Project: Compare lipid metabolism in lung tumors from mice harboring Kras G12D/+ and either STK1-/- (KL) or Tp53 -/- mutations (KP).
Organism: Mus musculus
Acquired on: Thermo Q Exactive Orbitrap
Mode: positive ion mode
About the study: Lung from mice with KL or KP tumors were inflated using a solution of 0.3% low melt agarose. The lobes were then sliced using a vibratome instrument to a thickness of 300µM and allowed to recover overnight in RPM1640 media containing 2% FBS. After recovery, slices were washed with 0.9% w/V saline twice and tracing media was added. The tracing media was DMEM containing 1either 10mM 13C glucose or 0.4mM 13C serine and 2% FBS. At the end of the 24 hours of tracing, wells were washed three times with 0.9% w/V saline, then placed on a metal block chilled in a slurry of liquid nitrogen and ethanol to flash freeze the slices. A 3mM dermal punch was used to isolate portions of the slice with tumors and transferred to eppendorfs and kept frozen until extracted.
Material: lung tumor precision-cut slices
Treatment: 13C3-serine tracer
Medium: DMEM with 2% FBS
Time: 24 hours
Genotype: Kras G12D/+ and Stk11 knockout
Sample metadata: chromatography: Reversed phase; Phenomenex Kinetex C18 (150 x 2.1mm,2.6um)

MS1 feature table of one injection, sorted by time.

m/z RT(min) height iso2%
551.494 14.83 6.8e5 -
595.472 14.84 7.0e5 -
831.757 14.84 6.4e5 -
875.780 14.84 2.1e6 -
943.748 14.84 1.8e6 -
858.694 14.84 1.2e6 -
946.725 14.84 1.1e6 -
841.732 14.84 8.3e5 -
895.816 14.84 5.9e5 -
577.519 14.85 3.9e6 -
624.593 14.85 1.4e6 -
940.739 14.85 1.4e6 -
1631.490 14.85 1.3e6 -
645.637 14.85 1.1e6 -
862.711 14.85 7.6e5 -
864.776 14.86 2.7e6 -
804.684 14.86 8.8e5 -
867.784 14.86 6.3e5 -
928.774 14.87 2.9e6 -
523.472 14.87 2.8e6 -
840.727 14.87 1.8e6 -
850.786 14.87 1.0e6 -
859.698 14.87 6.0e5 -
552.507 14.88 3.4e6 -
1708.455 14.88 2.0e6 -
836.771 14.88 1.5e6 -
805.730 14.88 9.6e5 -
551.540 14.88 6.6e5 -
1629.483 14.89 7.0e6 -
1704.503 14.89 1.3e6 -
838.557 14.89 6.9e5 -
692.619 14.90 1.3e6 -
1032.896 14.90 8.8e5 -
832.703 14.90 8.7e5 -
969.765 14.90 8.0e5 -
854.772 14.90 7.2e5 -
780.614 14.90 6.5e5 -
893.736 14.90 5.9e5 -
1423.964 14.91 1.4e6 -
1446.950 14.91 9.0e5 -
553.510 14.91 8.0e5 -
1425.972 14.91 7.5e5 -
929.779 14.91 2.0e6 -
573.487 14.91 1.3e6 -
730.598 14.92 5.3e6 16
966.755 14.92 6.8e5 -
1710.464 14.92 6.5e5 -
600.608 14.92 6.5e5 -
1032.820 14.92 6.2e5 -
1707.450 14.93 3.1e6 -
866.723 14.93 2.3e6 -
1440.991 14.93 2.1e6 47
599.503 14.93 1.8e6 -
860.676 14.93 1.0e6 -
806.688 14.93 9.1e5 -
780.553 14.93 6.3e5 -
1424.968 14.94 1.2e6 -
1445.947 14.94 1.0e6 -
930.781 14.94 8.6e5 -
910.843 14.94 7.5e5 -
674.608 14.95 4.1e6 -
638.645 14.95 3.8e6 -
639.648 14.95 3.3e6 -
1701.492 14.95 3.3e6 69
640.651 14.95 3.2e6 11
830.699 14.95 1.9e6 -
657.582 14.95 1.8e6 -
766.635 14.95 1.1e6 -
884.734 14.95 6.1e5 -
1706.447 14.96 2.4e6 -
1782.470 14.97 1.5e6 -
905.739 14.97 7.3e5 -
926.780 14.98 6.0e6 -
1780.464 14.98 1.7e6 -
941.801 14.98 6.1e5 -
831.702 14.98 1.1e6 -
836.771 14.98 9.8e5 -
938.792 14.99 3.1e6 -
623.503 14.99 2.4e6 -
968.827 14.99 9.4e5 -
879.745 15.00 2.1e6 -
707.601 15.00 1.4e6 -
908.769 15.00 1.0e6 -
813.778 15.00 1.0e6 81
811.773 15.00 8.6e5 -
869.734 15.01 3.9e6 -
831.732 15.01 2.0e6 -
867.726 15.01 1.9e6 -
800.673 15.01 8.3e5 -
603.535 15.01 7.2e5 -
1515.010 15.01 6.5e5 -
682.671 15.01 6.0e5 -
927.783 15.02 3.7e6 -
805.752 15.02 2.3e6 59
792.708 15.03 7.2e6 -
1776.511 15.03 2.6e6 -
799.731 15.03 2.3e6 -
664.660 15.03 8.1e5 -
959.684 15.03 6.0e5 -
812.775 15.03 5.8e5 -
870.738 15.04 4.5e6 -
706.598 15.04 2.9e6 -
939.795 15.04 2.3e6 -
1781.466 15.04 2.1e6 -
802.741 15.04 1.7e6 -
880.748 15.04 1.3e6 -
665.664 15.04 6.5e5 -
803.744 15.05 2.7e6 -
816.789 15.05 6.1e5 -
797.725 15.05 4.2e6 -
809.765 15.05 8.4e5 -
1553.371 15.06 4.5e6 16
794.714 15.06 2.4e6 -
666.666 15.06 8.5e5 -
1775.507 15.07 2.1e6 -
1777.514 15.07 1.5e6 -
688.600 15.07 1.3e6 -
969.831 15.07 8.2e5 -
1529.382 15.08 5.8e6 75
873.751 15.08 7.2e5 -
614.623 15.09 4.4e6 28
801.738 15.09 3.1e6 -
919.704 15.09 2.3e6 -
811.669 15.09 2.2e6 -
1455.367 15.09 1.4e6 -
768.553 15.09 1.1e6 -
689.604 15.09 9.8e5 -
770.650 15.09 8.9e5 -
865.714 15.09 8.4e5 -
808.585 15.09 7.6e5 -
787.669 15.09 7.2e5 -
740.522 15.09 6.0e5 -
809.706 15.09 5.9e5 -
1551.364 15.10 5.8e6 -
1322.264 15.10 5.2e6 70
793.711 15.10 3.8e6 -
709.693 15.10 1.9e6 43
624.507 15.10 1.5e6 -
856.715 15.10 8.3e5 -
757.617 15.10 7.3e5 -
1474.983 15.10 6.2e5 -
1477.348 15.11 2.3e6 79
743.637 15.11 6.3e5 -
675.636 15.11 1.3e6 -
602.623 15.11 7.8e5 -
608.634 15.12 3.9e6 14
817.715 15.12 1.3e6 -
1491.007 15.12 7.2e5 -
908.709 15.12 6.5e5 -
937.797 15.12 6.3e5 -
837.546 15.13 1.1e6 -
756.614 15.13 8.8e5 -
1457.373 15.14 1.1e6 -
509.493 15.14 1.0e6 -
857.718 15.14 8.0e5 -
718.598 15.14 6.2e5 -
1468.011 15.15 3.0e6 -
871.743 15.15 2.6e6 -
1471.961 15.15 1.6e6 -
1470.018 15.15 6.3e5 -
556.530 15.16 7.3e6 9
1449.980 15.17 3.1e6 44
599.503 15.18 4.2e6 -
583.566 15.18 2.4e6 -
565.555 15.18 1.9e6 -
698.642 15.18 1.0e6 -
1467.007 15.18 3.9e6 -
911.789 15.18 2.4e6 -
1469.013 15.18 1.7e6 -
1472.966 15.18 1.3e6 -
906.718 15.18 7.4e5 -
836.770 15.18 6.5e5 -
1353.372 15.19 4.8e6 -
754.728 15.19 2.6e6 21
880.776 15.19 1.5e6 -
620.634 15.19 9.5e5 -
737.702 15.19 7.2e5 -
868.678 15.19 6.0e5 -
716.634 15.21 2.9e6 -
852.645 15.21 1.1e6 -
859.721 15.21 7.6e5 -
1354.371 15.22 3.6e6 28
853.769 15.22 1.1e6 -
833.673 15.22 8.5e5 -
881.780 15.22 8.4e5 -
1350.373 15.23 5.0e6 -
934.786 15.23 2.8e6 -
909.849 15.23 1.1e6 -
912.793 15.23 9.2e5 -
598.577 15.23 8.7e5 -
835.721 15.23 6.1e5 -
1632.432 15.24 7.7e5 -
817.715 15.24 6.5e5 -
864.776 15.25 9.8e5 -
856.679 15.25 7.6e5 -
659.597 15.25 2.3e6 15
920.311 15.25 1.3e6 58
855.763 15.25 6.9e5 -
733.617 15.25 6.2e5 -
909.734 15.25 5.9e5 -
